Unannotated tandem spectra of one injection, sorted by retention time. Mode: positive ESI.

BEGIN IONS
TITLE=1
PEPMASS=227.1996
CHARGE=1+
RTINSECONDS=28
78.8967 1
79.1143 1
100.1113 2
107.1300 1
112.1094 1
139.0739 1
152.1903 1
167.0692 2
199.1101 1
209.1628 5
227.1989 100
END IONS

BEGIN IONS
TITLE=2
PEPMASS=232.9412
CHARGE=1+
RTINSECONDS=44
129.0024 4
131.0177 3
143.0177 12
147.0127 20
150.8879 12
155.0177 18
159.0126 26
161.0278 7
171.0123 10
173.0282 41
177.0228 14
189.0234 6
191.0385 19
201.0229 6
205.0369 4
205.0542 4
207.0527 3
209.9244 33
215.1041 3
219.0333 26
227.9350 100
232.9402 4
END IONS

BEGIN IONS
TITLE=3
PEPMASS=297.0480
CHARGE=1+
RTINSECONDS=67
191.0753 4
217.0907 100
235.1012 14
297.0471 71
END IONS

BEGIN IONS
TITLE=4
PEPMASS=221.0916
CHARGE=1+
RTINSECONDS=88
130.0644 4
158.0591 10
165.0537 15
175.0855 100
179.1056 12
203.0822 3
203.1038 4
204.0641 5
221.0919 57
END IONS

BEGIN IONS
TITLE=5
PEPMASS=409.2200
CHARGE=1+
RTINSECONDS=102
114.0542 7
166.0715 100
169.0482 23
174.0744 8
216.0861 5
225.1191 5
244.0787 19
298.8488 6
317.1056 5
319.1250 9
345.1063 19
347.1199 11
349.0995 12
349.1355 6
350.1179 7
363.1138 30
365.1301 9
373.0967 14
373.1351 8
377.1324 6
391.1080 44
391.1536 19
END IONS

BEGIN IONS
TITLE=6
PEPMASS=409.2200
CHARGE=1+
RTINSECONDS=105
114.0543 4
166.0712 100
169.0479 18
174.0753 7
212.0547 5
244.0794 20
257.1163 4
261.1189 8
316.0794 4
319.1275 5
345.1047 12
347.1202 5
349.0989 7
363.1148 15
363.1528 6
364.0985 4
365.1272 5
365.1697 4
373.0983 8
373.1353 7
391.1071 26
391.1516 20
END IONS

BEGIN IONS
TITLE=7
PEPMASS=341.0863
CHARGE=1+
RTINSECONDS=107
111.0435 4
154.0853 10
217.0891 4
239.1385 4
256.1647 3
261.1164 100
267.0969 9
277.1169 7
278.1025 3
279.1324 9
281.1135 6
295.1263 11
296.1118 5
297.1454 3
305.1098 8
306.0987 4
309.1063 7
309.1439 4
323.0890 6
323.1235 33
323.1622 9
324.1071 6
END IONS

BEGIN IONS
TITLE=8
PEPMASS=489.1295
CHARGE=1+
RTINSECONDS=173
277.0941 2
365.1459 2
409.1720 36
410.1753 6
489.1281 100
END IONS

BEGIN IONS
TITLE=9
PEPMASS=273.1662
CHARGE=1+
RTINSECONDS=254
273.1309 25
273.1655 100
END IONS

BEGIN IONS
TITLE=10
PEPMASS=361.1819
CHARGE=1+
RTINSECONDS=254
361.1453 100
361.1802 17
END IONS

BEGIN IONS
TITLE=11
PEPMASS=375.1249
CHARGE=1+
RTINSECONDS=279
375.1222 100
375.1590 32
375.1941 3
END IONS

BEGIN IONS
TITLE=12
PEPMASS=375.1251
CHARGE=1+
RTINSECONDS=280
303.1761 1
375.1224 100
END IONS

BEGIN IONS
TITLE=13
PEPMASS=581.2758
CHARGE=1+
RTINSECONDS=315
581.2697 100
581.3546 42
END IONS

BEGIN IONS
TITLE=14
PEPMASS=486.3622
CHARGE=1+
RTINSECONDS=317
61.9542 37
115.0745 45
115.8536 40
117.0535 100
126.0635 39
131.0689 80
133.0847 37
163.1686 39
213.1761 43
218.9989 40
277.3359 41
296.9156 45
299.8010 38
324.8595 41
361.1202 69
364.9967 41
379.1079 45
390.9258 42
423.3057 40
426.2034 60
444.1971 42
449.2017 38
END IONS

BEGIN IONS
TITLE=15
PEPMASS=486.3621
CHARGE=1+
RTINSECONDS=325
70.0494 32
70.0533 37
105.9269 41
106.9168 35
115.0743 63
117.0537 48
132.1187 40
187.1337 62
262.7350 40
343.1628 41
361.1743 100
369.8974 43
435.8477 52
454.2321 74
479.9924 44
END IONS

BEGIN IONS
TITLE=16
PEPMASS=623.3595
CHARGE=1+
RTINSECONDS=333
623.3572 100
END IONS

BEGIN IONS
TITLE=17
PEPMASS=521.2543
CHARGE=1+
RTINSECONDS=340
520.1638 1
521.1776 18
521.2495 100
END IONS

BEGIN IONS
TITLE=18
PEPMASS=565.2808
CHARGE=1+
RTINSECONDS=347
335.3120 1
353.3227 1
565.2744 100
END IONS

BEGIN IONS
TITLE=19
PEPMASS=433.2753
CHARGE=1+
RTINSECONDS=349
431.9997 1
433.2361 20
433.2784 100
END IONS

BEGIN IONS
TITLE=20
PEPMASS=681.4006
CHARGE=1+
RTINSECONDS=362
681.3972 100
END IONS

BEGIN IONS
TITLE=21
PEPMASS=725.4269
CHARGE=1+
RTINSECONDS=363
384.7324 1
464.4080 1
509.8751 1
725.4237 100
END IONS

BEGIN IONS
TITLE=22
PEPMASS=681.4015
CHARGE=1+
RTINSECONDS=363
681.3985 100
END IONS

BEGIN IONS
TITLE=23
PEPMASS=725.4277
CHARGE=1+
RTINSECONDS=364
433.2382 1
725.4244 100
END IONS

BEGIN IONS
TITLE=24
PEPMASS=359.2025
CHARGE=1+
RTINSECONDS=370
359.1650 16
359.2014 100
END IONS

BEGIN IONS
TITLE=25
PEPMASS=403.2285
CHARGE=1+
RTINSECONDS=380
403.1896 26
403.2277 100
END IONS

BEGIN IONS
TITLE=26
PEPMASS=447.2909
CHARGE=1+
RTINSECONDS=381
447.2141 12
447.2924 100
END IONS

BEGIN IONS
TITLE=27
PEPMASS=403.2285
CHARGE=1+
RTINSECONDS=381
403.1899 23
403.2272 100
403.2640 3
END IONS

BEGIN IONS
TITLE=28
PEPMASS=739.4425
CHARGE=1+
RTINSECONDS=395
173.8943 1
320.6790 1
348.8670 1
382.2673 1
441.9923 1
682.5388 1
739.4390 100
END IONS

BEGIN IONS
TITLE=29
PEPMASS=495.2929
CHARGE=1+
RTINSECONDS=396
189.1221 8
257.1844 5
463.1534 4
463.2650 5
477.2695 4
495.2947 100
END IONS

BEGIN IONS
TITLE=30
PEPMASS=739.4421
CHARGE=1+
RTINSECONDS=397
436.7639 1
491.1393 1
739.4390 100
END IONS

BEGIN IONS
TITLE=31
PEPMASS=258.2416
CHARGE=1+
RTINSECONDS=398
258.0402 1
258.2409 100
258.2748 4
END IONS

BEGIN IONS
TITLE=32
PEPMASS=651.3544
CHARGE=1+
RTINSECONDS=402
463.2472 1
651.3511 100
END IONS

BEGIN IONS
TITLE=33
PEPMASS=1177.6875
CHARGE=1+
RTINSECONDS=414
139.9306 10
153.1092 9
343.2475 13
368.4306 9
484.2543 10
493.2556 22
533.2843 20
551.2992 41
552.2975 20
591.3275 32
592.3227 20
609.3380 54
610.3388 22
649.3649 22
659.3918 9
667.3766 36
668.3838 16
690.5744 10
987.8204 9
1064.7152 9
1160.1161 10
1177.6788 100
END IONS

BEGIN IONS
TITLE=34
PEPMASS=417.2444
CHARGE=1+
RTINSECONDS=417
345.2223 2
417.2477 100
END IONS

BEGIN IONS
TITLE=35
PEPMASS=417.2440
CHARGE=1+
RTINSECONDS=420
417.2048 28
417.2471 100
END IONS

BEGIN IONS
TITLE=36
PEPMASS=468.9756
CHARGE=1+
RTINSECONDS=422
169.0118 5
174.0662 12
175.0739 5
176.0772 1
186.0144 2
300.9696 1
324.0596 1
326.9494 1
342.0700 1
468.9742 100
END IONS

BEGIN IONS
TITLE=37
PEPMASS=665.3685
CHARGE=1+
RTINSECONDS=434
665.3665 100
END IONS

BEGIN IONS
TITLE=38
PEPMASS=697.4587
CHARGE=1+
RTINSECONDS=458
108.9808 1
697.4566 100
END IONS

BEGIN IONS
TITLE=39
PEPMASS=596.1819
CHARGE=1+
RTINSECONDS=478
69.9176 92
82.9097 91
111.9604 77
112.0076 85
119.9333 87
123.9411 80
139.8952 89
182.8396 83
311.3884 85
337.6534 81
363.1666 99
371.2383 89
376.8588 92
383.1236 96
432.4101 87
543.1370 100
549.0140 93
END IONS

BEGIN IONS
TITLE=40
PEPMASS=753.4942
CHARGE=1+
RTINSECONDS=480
753.4910 100
END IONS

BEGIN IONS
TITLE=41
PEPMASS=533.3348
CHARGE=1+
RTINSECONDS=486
184.0723 100
END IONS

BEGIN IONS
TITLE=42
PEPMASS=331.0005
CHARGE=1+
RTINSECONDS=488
98.9833 100
116.9938 6
174.9910 8
176.9879 15
END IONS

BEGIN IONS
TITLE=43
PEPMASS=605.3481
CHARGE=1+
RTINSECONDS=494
605.3457 100
END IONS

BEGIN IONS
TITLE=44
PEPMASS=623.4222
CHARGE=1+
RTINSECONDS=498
622.4171 13
623.4197 100
END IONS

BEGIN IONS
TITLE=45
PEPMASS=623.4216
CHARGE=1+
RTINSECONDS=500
622.4172 33
623.4199 100
END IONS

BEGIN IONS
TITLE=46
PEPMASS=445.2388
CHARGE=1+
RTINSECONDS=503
445.2375 100
445.3086 11
END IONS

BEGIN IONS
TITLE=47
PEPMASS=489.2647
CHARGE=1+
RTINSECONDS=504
489.2628 100
489.3336 15
END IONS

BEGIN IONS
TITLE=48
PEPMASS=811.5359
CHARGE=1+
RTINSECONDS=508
811.5328 100
811.6650 4
811.7209 3
END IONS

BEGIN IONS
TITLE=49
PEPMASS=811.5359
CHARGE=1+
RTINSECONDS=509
811.5326 100
END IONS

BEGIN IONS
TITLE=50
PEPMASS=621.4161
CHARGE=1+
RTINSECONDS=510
184.0721 1
621.4140 100
END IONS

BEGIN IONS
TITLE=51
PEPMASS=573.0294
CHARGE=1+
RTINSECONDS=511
98.9829 3
124.9987 84
169.0247 100
201.0057 6
245.0320 15
247.0284 5
267.0010 30
343.0081 18
345.0060 4
END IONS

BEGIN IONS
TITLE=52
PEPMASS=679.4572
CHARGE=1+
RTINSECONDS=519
679.4561 100
679.5563 3
679.5992 3
END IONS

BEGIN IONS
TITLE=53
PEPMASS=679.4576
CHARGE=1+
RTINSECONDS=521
679.4553 100
END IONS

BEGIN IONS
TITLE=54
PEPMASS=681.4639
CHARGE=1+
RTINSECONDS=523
680.4587 27
681.4617 100
END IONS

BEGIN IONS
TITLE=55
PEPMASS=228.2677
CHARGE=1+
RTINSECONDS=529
227.0830 1
227.9984 7
228.0941 10
228.1463 3
228.1821 2
228.2673 100
END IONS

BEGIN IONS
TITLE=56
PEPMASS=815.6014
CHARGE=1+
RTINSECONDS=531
121.0638 4
137.0951 4
146.8262 3
165.0899 4
183.1016 3
184.0724 12
213.1651 4
225.1283 3
242.2829 26
243.2873 9
319.2401 5
337.2511 7
349.1403 3
357.1465 4
361.4381 3
369.2763 100
377.0764 5
387.2879 18
423.4703 4
544.0476 4
566.5960 4
END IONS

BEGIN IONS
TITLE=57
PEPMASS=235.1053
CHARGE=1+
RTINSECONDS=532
111.0528 20
151.0380 53
152.0413 3
235.1047 100
END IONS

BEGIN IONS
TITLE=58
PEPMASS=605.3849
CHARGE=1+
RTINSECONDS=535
605.3829 100
END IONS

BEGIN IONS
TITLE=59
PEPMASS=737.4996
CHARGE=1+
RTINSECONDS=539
737.4971 100
737.6599 3
END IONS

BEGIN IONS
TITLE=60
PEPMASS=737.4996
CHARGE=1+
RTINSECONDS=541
737.4971 100
END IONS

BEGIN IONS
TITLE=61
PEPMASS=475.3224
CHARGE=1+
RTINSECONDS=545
474.2721 12
474.3472 2
475.3211 100
END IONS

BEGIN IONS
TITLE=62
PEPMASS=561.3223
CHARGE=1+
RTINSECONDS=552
489.3288 1
561.3197 100
END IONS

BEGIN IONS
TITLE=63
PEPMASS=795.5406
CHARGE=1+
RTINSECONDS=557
795.5380 100
795.7206 3
END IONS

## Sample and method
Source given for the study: environmental samples
Mass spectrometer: LTQ Orbitrap Elite
Material: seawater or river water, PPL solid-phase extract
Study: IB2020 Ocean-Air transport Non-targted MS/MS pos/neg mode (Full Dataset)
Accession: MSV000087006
